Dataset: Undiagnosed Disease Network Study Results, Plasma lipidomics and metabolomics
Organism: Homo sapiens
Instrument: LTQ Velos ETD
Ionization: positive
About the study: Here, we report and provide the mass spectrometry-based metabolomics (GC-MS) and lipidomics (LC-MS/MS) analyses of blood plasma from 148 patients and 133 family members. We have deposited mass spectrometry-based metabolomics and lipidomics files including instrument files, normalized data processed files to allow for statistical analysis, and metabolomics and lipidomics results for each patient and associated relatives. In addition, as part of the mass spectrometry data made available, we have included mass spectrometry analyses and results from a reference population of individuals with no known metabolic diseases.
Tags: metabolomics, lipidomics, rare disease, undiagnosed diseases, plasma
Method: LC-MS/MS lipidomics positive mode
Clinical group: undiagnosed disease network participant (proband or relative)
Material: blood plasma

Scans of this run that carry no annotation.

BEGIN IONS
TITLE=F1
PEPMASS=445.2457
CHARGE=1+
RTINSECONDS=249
104.9598 102
129.0128 109
243.1641 96
284.8716 228
300.1454 174
305.8304 92
364.8378 179
370.3566 98
399.3229 111
409.3099 143
427.3209 407
445.2455 999
END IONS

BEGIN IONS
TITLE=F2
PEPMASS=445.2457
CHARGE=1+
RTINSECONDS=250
197.1582 40
221.0343 59
271.2416 69
329.3162 76
331.3051 47
333.1280 41
341.0160 57
359.1448 41
385.2053 78
387.2492 87
391.1466 74
399.3439 128
401.3769 58
409.3552 265
417.2699 60
427.2413 999
428.9794 576
436.7799 72
END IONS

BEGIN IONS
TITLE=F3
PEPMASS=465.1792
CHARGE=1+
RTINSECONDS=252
331.0445 45
377.0003 29
387.1054 605
409.0247 461
433.0643 999
END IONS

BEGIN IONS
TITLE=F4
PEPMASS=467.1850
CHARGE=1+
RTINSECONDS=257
331.0776 21
332.0908 35
333.0847 41
378.0072 22
387.1638 125
388.1567 519
389.1254 582
409.0928 65
410.0561 238
411.0438 244
433.1739 131
434.0943 799
435.0755 999
END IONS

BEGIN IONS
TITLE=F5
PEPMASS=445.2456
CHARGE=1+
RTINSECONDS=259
111.0314 55
197.1696 33
202.0843 56
253.0505 38
255.1783 69
279.3233 151
304.2558 44
325.1760 44
343.1915 75
359.3207 49
385.2606 108
391.2273 51
395.2656 103
409.2498 145
413.1378 44
427.2977 999
429.0526 389
436.8206 185
END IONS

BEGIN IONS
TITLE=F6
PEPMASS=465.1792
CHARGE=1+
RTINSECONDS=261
331.1054 40
377.0701 29
387.1503 642
409.0996 367
433.1306 999
END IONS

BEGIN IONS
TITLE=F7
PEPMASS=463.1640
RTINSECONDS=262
275.0081 107
351.0393 168
407.1020 999
463.1645 314
END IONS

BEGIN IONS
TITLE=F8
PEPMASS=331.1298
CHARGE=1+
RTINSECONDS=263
83.0294 83
101.0129 38
174.9781 672
181.0040 71
227.0764 80
231.0763 431
275.1255 999
275.8482 24
313.2638 32
END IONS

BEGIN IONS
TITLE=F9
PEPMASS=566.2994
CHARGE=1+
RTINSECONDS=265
180.1127 52
377.0288 55
387.0513 61
416.8147 50
463.2103 38
465.0817 999
466.1381 60
467.2574 132
468.4369 48
493.1777 106
498.1070 36
507.1190 42
508.1178 45
524.8326 96
529.1813 37
547.3215 87
548.3445 294
549.2448 158
END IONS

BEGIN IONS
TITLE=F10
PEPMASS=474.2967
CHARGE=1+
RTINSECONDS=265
109.1006 170
262.7768 111
276.0686 98
331.1301 999
369.3238 116
387.1943 674
409.1726 698
410.1802 165
426.6742 109
437.3345 188
455.3491 215
456.3530 163
END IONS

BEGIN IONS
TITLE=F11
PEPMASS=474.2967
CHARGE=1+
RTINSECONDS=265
360.3140 35
363.2418 67
377.0942 89
378.2229 44
387.1002 999
395.2661 37
409.1684 41
413.2110 50
414.2629 79
419.2806 48
428.3614 45
437.2100 179
438.3013 173
439.2828 44
455.2437 443
456.2310 280
457.2277 128
465.3192 68
END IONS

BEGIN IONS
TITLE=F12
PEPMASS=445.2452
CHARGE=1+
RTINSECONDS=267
179.1937 65
221.1694 57
253.1134 123
270.2022 106
305.3644 134
319.3968 274
321.9344 115
333.1721 126
343.0548 56
363.3621 185
368.3582 74
385.1068 201
387.4543 67
401.3133 155
407.4298 162
409.4222 202
427.4119 999
429.1339 682
END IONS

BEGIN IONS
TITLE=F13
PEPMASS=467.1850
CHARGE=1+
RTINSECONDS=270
181.0251 29
323.0351 28
331.1310 123
332.1329 246
333.1357 606
371.1884 115
378.0949 87
379.0967 279
387.1927 44
388.1972 54
389.1987 530
409.1752 29
411.1215 118
433.1541 58
434.1611 61
435.1592 948
449.1749 52
467.1840 999
END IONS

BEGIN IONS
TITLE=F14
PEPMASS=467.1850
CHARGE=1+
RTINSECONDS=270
332.1064 33
333.0922 37
378.0260 21
379.0179 25
387.1393 110
388.1483 450
389.1348 620
409.0961 134
410.0713 205
411.0599 212
433.1754 112
434.1156 719
435.0835 999
449.2320 24
END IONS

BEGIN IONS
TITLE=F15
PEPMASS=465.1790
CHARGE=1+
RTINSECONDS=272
331.0564 47
377.0872 24
387.0982 631
409.0071 270
433.0658 999
END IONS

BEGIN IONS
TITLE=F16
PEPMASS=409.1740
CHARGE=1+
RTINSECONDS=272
175.0489 30
205.1676 97
235.1030 29
267.3091 36
331.2443 759
349.2190 84
353.0125 99
365.3250 47
377.1750 999
390.3690 67
391.3508 265
392.3157 42
END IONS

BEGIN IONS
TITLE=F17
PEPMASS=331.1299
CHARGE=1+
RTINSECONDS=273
83.0682 88
101.0005 44
174.9794 676
180.9505 67
227.0390 99
231.0262 453
275.0725 999
301.0797 31
313.1672 34
END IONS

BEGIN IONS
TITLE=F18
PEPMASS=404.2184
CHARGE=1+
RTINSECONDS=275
114.8576 939
164.9314 999
265.1345 825
END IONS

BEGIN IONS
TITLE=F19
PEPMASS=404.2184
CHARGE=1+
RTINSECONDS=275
123.1016 240
137.0944 108
144.9460 184
183.2320 154
263.1831 100
276.2808 85
333.2507 466
344.6673 149
345.7402 106
348.3663 403
349.1328 221
358.2660 102
359.3961 107
367.2361 91
373.1117 181
386.4557 736
387.2993 999
396.3182 179
END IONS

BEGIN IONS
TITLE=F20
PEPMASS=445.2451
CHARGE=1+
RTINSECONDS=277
255.1147 44
269.1259 56
293.1085 137
315.0941 566
341.1082 48
385.2317 122
400.9828 103
409.3545 168
427.3365 784
428.0323 71
429.1051 999
END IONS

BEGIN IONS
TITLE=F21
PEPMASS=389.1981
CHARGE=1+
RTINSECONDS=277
175.0150 52
176.0188 37
177.0198 40
231.0782 21
232.0816 25
233.0835 34
276.0712 33
277.0731 57
331.1294 36
332.1337 311
333.1358 999
389.1986 145
END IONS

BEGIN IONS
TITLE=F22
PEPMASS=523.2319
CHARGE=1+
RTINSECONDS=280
137.0514 35
281.1016 29
316.9658 73
339.1833 40
347.3272 44
348.1720 76
355.1790 51
385.2037 49
403.1015 44
463.0848 155
464.2823 28
465.1522 999
485.0994 39
486.4942 38
504.3776 139
505.3844 118
506.1990 53
507.2042 36
END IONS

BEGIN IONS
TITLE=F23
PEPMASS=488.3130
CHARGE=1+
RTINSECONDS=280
102.0651 31
102.1275 999
320.1160 34
325.0876 21
361.1112 23
375.1677 29
376.1754 128
425.1382 89
432.2378 27
443.1511 144
END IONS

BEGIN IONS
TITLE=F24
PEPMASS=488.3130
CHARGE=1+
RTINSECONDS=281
102.0513 456
372.1583 21
375.1918 23
376.1741 177
415.4351 28
416.2173 23
425.1746 86
428.1769 21
431.2408 211
432.2244 999
443.3805 31
469.3105 31
470.3056 112
471.3235 97
END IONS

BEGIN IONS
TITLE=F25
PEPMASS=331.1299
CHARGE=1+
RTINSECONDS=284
83.0529 97
101.0810 53
174.9798 709
181.0222 79
186.1269 22
227.0505 97
231.0754 525
275.0768 999
275.8545 33
313.2269 75
END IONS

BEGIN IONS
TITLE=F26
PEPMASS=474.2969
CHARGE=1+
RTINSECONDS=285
336.2636 88
339.0870 80
359.4407 53
377.0447 313
387.1573 999
388.4383 73
399.6723 108
412.2321 54
428.4862 60
430.3360 88
431.8182 75
437.4062 231
438.4464 314
439.3112 69
455.4686 628
456.3618 509
457.2660 456
458.9919 56
END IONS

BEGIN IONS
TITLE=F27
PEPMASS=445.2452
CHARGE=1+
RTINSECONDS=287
191.0526 163
223.0936 180
251.0298 95
253.1096 137
269.2352 76
315.0404 195
329.0327 77
333.0395 389
343.1250 90
344.0755 133
347.0368 82
385.1610 86
409.3264 140
427.3018 999
428.2997 330
429.0352 391
433.2053 105
445.2396 172
END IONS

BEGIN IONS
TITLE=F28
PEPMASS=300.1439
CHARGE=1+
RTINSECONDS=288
153.0792 92
156.9370 53
164.9956 47
167.0576 98
168.0818 64
208.1078 85
220.9297 82
225.9482 126
240.1731 59
241.2391 97
247.1919 78
254.2115 284
258.0189 166
268.1792 46
272.0638 103
281.1931 144
282.2517 999
283.2063 609
END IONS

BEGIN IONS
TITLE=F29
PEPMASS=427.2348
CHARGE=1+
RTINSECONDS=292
110.9231 105
129.0246 261
140.8874 96
269.1030 999
287.2517 328
297.1548 84
315.2835 89
328.9152 231
339.2097 83
343.1160 70
367.3472 189
369.2671 62
381.3695 101
391.2856 81
399.2556 175
409.1960 685
410.1905 173
418.9225 75
END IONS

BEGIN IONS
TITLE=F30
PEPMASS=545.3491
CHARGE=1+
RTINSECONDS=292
96.0805 999
97.0838 290
141.8422 22
164.9296 23
181.0597 20
287.9433 21
342.0926 20
377.1968 25
413.0006 20
464.7901 71
482.7944 32
495.3580 30
513.3600 37
527.3772 23
END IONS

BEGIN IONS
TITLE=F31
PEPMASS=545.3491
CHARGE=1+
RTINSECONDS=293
338.9668 102
391.2649 169
393.0413 165
394.0879 145
409.0953 157
423.2351 342
446.8631 159
450.1665 194
460.4070 103
485.0582 719
487.1602 263
489.0694 305
499.4822 171
503.1875 132
509.0679 116
513.3282 508
527.2487 999
528.2543 372
END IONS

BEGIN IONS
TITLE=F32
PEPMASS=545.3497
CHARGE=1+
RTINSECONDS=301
176.8947 95
369.3137 121
377.3752 99
393.1884 401
394.1048 452
395.3327 122
425.2288 206
447.0636 173
449.2047 306
450.1560 999
460.3046 178
485.1567 163
489.1322 602
509.4022 238
513.4321 318
526.6133 333
527.4321 989
528.4014 179
END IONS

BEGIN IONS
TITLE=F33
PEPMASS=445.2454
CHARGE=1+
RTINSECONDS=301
111.0010 65
137.8600 72
202.9632 130
220.9712 162
250.2763 74
284.8703 156
300.1440 166
303.2332 75
341.0246 71
343.1295 121
359.0302 74
363.8049 69
364.8381 158
385.3101 137
409.3073 114
417.8435 65
427.3190 92
445.2437 999
END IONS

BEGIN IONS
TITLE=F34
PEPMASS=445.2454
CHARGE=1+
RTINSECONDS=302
220.8039 123
223.0423 81
296.9758 107
313.3107 68
315.1336 101
333.0009 439
347.1255 66
357.3554 89
385.1202 224
387.2259 194
391.2901 79
399.2816 150
401.3811 78
409.2206 402
426.4547 211
427.2443 999
428.2611 177
429.0089 836
END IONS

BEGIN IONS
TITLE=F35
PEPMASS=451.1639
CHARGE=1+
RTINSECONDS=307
331.0954 49
377.0867 28
387.1308 680
394.2096 56
395.0381 999
433.0986 605
END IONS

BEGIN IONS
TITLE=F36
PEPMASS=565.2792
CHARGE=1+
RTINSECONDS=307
95.0857 59
131.9810 52
163.1350 56
169.2149 53
175.9139 55
261.1355 57
266.0117 64
318.8923 53
358.3026 57
387.1941 99
395.1019 226
433.1456 81
451.1639 999
461.2421 63
483.4872 57
509.2194 263
END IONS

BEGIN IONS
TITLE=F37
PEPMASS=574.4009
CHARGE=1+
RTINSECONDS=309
102.9814 569
105.0329 527
165.9934 518
220.7809 538
326.2134 859
493.7386 999
517.2100 712
END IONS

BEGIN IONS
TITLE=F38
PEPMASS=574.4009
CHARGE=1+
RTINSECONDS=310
385.3437 155
458.9728 99
463.0739 99
476.7384 139
481.7324 138
487.3006 252
489.1340 296
503.4428 123
523.2261 125
524.1988 125
541.2830 154
542.2415 156
555.2723 602
556.3525 709
557.2691 403
565.0332 695
565.8466 197
574.3990 999
END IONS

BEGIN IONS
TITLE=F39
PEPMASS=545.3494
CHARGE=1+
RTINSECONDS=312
285.0734 156
343.3846 144
357.4081 149
367.1976 150
450.2073 290
457.2765 173
465.2255 97
469.3875 104
480.8087 148
484.9872 985
489.1901 680
509.5762 167
513.3220 386
523.9357 190
526.6593 100
527.3739 999
528.1868 194
536.1677 321
END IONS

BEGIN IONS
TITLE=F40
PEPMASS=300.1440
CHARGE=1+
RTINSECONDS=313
90.0932 111
112.0532 91
152.1014 107
165.0598 94
167.9270 130
203.9612 80
208.1633 96
211.9540 185
214.0926 182
220.9187 75
240.1614 450
241.1296 75
254.2460 188
265.1984 87
266.1427 87
282.2779 560
283.1584 999
294.9095 94
END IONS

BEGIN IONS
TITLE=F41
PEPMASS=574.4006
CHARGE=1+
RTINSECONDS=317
99.0062 725
207.9767 999
280.7091 797
301.9760 797
465.2636 904
517.7046 869
END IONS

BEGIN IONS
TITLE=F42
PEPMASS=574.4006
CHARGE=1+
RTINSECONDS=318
301.3294 139
399.1401 125
421.3897 136
487.0912 306
488.7693 122
489.4079 148
493.4125 158
507.6068 126
511.2635 184
514.2713 135
519.3052 104
521.2304 130
539.3691 167
541.3719 303
542.3233 400
555.3979 491
556.3550 827
557.1562 999
END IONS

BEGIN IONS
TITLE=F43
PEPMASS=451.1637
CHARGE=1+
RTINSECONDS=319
387.0541 173
395.0456 999
432.3764 28
433.1684 161
442.7180 105
END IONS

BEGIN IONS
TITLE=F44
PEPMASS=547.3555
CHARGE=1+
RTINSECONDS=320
122.9593 97
143.9106 116
173.1112 99
210.9963 121
267.2396 127
284.8697 999
293.7591 106
306.8513 580
344.4200 117
350.0196 109
386.8195 195
421.8717 125
433.3081 113
466.7819 167
473.2193 108
498.0453 100
501.7293 113
536.4597 109
END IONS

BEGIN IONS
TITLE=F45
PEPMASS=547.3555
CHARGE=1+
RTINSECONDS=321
284.9956 74
339.0296 93
361.4299 79
362.3544 71
386.9261 71
411.1403 80
448.9142 215
486.5054 104
487.3585 477
488.2011 74
489.2809 77
491.0972 74
511.1396 80
515.6166 124
525.1292 78
529.2021 999
530.2820 719
538.2414 160
END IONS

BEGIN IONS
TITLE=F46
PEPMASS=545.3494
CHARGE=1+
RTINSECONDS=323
293.2742 157
376.0129 107
377.1267 192
386.1612 127
395.8364 193
419.0020 125
429.1006 153
447.1063 160
459.9655 109
471.2952 131
485.2172 139
487.1044 173
489.1667 288
499.5071 107
507.3276 139
509.3589 172
527.2614 999
536.4857 187
END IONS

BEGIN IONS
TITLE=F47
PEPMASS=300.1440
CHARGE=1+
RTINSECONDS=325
109.0790 81
141.1315 95
161.0919 133
168.0049 192
193.9994 93
197.7859 100
210.9626 133
221.1618 114
225.0899 78
229.0859 85
240.0673 249
241.0284 133
258.1588 152
271.2045 92
280.7669 79
283.0672 999
284.1750 99
288.8755 87
END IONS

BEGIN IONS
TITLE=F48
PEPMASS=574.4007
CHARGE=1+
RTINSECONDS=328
322.8627 191
431.0002 227
455.1824 226
477.0814 223
485.2207 311
487.2322 613
489.2025 186
490.4736 172
511.3473 258
537.1214 173
539.1597 172
541.3340 227
542.2988 261
555.4015 911
556.4167 863
557.2816 999
565.3669 547
574.4011 703
END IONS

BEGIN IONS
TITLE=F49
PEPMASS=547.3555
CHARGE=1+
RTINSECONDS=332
235.0584 70
255.1155 65
357.0556 76
449.0176 277
449.9911 73
455.0244 60
461.2696 66
467.0191 62
473.1087 82
485.1759 74
487.1317 655
488.0200 117
488.9707 72
493.3795 75
511.4165 240
515.3948 220
529.3391 854
530.3367 999
END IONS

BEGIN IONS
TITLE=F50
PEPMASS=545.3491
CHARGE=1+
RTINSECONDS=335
293.8694 337
356.3404 318
359.3683 296
385.2744 261
389.3449 317
419.2899 236
423.4745 345
447.1589 278
451.3444 189
464.7430 183
467.3930 233
485.0355 539
489.0922 387
495.2930 182
502.5531 328
509.2291 624
527.1867 999
528.1863 752
END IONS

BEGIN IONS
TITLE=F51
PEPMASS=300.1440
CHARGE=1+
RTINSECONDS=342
83.0986 112
109.1003 85
137.9243 73
152.1340 36
168.1010 115
192.1438 129
199.2160 137
206.1044 41
227.0880 50
234.0578 117
240.0390 176
241.1133 258
258.1049 145
265.1033 225
268.2808 86
273.1754 43
282.1491 999
283.1774 682
END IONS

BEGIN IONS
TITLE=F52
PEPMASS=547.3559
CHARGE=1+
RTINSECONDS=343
284.9313 85
410.9448 43
417.2987 44
418.2993 68
427.2359 75
449.2904 52
455.2803 41
466.6508 38
487.2080 395
488.3057 160
493.5028 37
511.5151 154
512.3607 54
515.3900 79
529.2858 785
530.3172 999
538.2274 150
538.8420 46
END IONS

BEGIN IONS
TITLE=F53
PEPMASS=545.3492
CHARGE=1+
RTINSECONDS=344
194.0919 190
210.9595 331
246.2698 340
311.2892 713
341.1779 295
387.0947 147
413.3512 398
415.1977 430
425.2481 234
487.4504 131
495.1924 120
496.2670 768
497.2679 185
506.9797 240
526.4938 129
527.4549 999
528.2142 480
535.1251 285
END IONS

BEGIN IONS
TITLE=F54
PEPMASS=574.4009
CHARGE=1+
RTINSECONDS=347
311.3550 98
371.4132 89
414.4123 73
444.2792 71
451.5182 83
455.2125 86
487.2993 253
488.2109 111
514.2905 87
516.4061 73
517.3835 132
520.5375 99
537.3851 79
541.3871 130
555.4507 433
556.3453 999
557.4052 246
564.9977 70
END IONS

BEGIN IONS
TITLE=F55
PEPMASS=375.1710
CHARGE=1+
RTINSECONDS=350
263.0468 451
319.1092 999
375.1722 641
END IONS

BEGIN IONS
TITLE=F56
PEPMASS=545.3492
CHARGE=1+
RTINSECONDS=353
193.1564 309
195.1831 368
323.0983 149
380.2489 372
383.3727 606
413.1790 170
447.1488 339
459.9224 462
473.4792 256
484.2264 254
485.1695 375
487.3159 401
499.9124 172
513.2988 457
525.3395 139
526.4159 761
527.4332 999
528.2350 197
END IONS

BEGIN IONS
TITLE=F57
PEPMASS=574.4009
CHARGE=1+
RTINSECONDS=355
131.1080 136
215.1231 132
419.3230 484
420.3130 616
431.2113 282
450.3557 216
451.5225 999
452.3674 861
487.1992 540
488.3670 250
516.2995 134
519.3720 154
520.3440 214
539.3243 205
541.4058 183
555.5312 329
556.4233 779
557.4283 400
END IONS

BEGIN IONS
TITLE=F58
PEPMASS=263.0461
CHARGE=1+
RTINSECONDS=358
123.1267 62
135.0220 74
137.1396 48
140.9834 31
148.8846 79
165.1308 58
177.2136 30
179.1900 41
184.1476 31
197.1973 38
203.0547 146
205.1348 49
207.1541 57
216.0910 31
227.0500 78
235.2672 67
245.1837 999
246.1218 39
END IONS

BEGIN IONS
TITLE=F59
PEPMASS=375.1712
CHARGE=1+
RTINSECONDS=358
263.0468 444
319.1093 999
375.1722 645
END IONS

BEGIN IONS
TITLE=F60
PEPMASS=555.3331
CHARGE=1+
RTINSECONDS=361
297.1588 51
304.3693 63
313.2870 197
345.4231 67
425.2213 119
457.2467 61
470.1107 51
474.4059 143
485.4548 64
487.2712 54
493.3605 61
495.2530 81
497.4424 95
499.1600 52
519.4998 77
537.3405 999
538.4244 247
546.8994 87
END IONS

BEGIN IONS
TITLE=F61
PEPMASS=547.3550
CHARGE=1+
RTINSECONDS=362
267.0446 70
403.1649 65
405.2177 89
413.3033 83
431.2261 95
435.2580 79
448.9908 112
485.9023 92
487.1559 999
488.2041 171
511.3867 161
515.2141 168
516.1891 66
528.7079 232
529.4433 813
530.2543 709
538.2449 294
538.9615 166
END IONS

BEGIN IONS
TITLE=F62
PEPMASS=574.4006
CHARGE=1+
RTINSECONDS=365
281.1187 229
337.3180 240
419.3503 203
431.3987 198
444.2668 209
452.3625 252
457.1871 214
481.0852 553
500.1993 243
514.4307 329
516.9742 222
529.7551 332
537.4221 275
538.7371 234
539.6212 203
555.5510 999
556.4421 812
557.4308 552
END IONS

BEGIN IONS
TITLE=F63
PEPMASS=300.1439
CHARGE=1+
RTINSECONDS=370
97.1197 292
167.8634 95
171.1424 76
175.1856 179
184.2219 227
195.2338 107
197.1148 78
199.8874 130
208.0137 145
212.0602 479
226.2088 167
240.2505 250
243.1822 119
256.1740 121
264.2526 327
268.1021 99
282.2156 999
283.3218 841
END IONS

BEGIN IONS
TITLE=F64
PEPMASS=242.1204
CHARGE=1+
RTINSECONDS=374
80.8720 60
112.0142 61
129.8356 39
140.0515 53
141.9780 74
152.1672 77
154.1932 45
164.9623 43
182.0998 309
188.1452 44
198.0752 82
199.1984 138
200.2322 142
200.9814 42
210.2445 152
214.1238 84
224.1751 999
225.2791 338
END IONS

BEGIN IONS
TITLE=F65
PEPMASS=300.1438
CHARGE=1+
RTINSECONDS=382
86.0273 132
98.0977 114
167.1888 131
168.0201 218
180.1947 158
215.0442 79
224.8677 209
226.2093 500
237.1971 97
240.0945 365
241.1130 122
243.9704 124
257.2773 110
258.0785 89
273.3177 160
282.1654 916
283.2800 999
284.1669 207
END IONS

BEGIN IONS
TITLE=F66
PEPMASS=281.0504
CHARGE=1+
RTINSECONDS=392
81.1076 71
148.9393 125
150.0390 129
167.1614 78
205.2035 132
206.0239 177
206.9869 659
209.0340 66
221.1941 92
223.2116 57
235.0549 112
245.1572 104
246.0596 83
249.1518 113
261.1512 66
262.2316 57
263.1861 999
266.8741 141
END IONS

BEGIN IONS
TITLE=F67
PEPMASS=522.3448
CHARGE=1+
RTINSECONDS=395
104.1068 42
184.0732 999
185.0768 380
186.0776 273
458.4080 45
468.3906 21
486.4027 29
504.3344 37
504.4135 25
522.3483 27
END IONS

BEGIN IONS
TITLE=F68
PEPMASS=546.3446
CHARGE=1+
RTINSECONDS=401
184.0428 333
185.0378 109
186.0590 34
485.2118 48
526.5217 37
527.3387 999
528.3048 676
529.3280 64
END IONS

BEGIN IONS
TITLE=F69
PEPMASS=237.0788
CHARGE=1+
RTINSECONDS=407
104.0312 390
123.0262 61
134.9968 42
153.0047 41
161.1974 29
167.0787 45
168.9021 27
171.0752 113
179.0147 103
181.0179 21
191.0851 112
202.1159 24
204.0985 24
208.1039 23
208.9718 80
219.2533 999
END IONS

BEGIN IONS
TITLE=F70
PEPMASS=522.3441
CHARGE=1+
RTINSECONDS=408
184.0468 251
185.0454 110
186.0975 61
502.3257 42
503.3365 252
504.3014 999
END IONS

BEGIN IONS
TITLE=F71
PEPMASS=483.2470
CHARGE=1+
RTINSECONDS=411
104.1068 377
105.1101 26
146.9817 244
184.0732 999
185.0769 72
299.2578 28
337.2737 137
439.2213 34
464.3132 75
465.3154 27
483.2478 795
END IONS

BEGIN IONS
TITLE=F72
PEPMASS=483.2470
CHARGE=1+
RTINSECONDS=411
104.0428 144
146.8738 65
184.0195 372
184.9792 42
337.3013 44
359.2177 69
439.2492 20
464.2698 999
465.2481 453
END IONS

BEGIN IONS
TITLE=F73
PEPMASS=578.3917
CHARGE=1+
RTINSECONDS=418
147.0651 54
165.0729 77
211.0615 23
279.2001 39
349.3568 25
355.2574 24
403.3650 24
422.3782 25
520.2601 999
541.4786 37
542.3815 48
559.4116 336
560.4139 273
561.4423 30
END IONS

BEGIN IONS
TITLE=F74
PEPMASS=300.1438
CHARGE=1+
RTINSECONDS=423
98.0975 41
99.1266 187
142.1038 23
166.0856 38
180.1392 52
187.2407 53
212.9779 81
214.1789 43
228.1496 106
239.2906 25
242.2800 53
254.2744 257
257.1738 121
258.1505 77
259.1741 34
282.2324 999
283.2321 579
END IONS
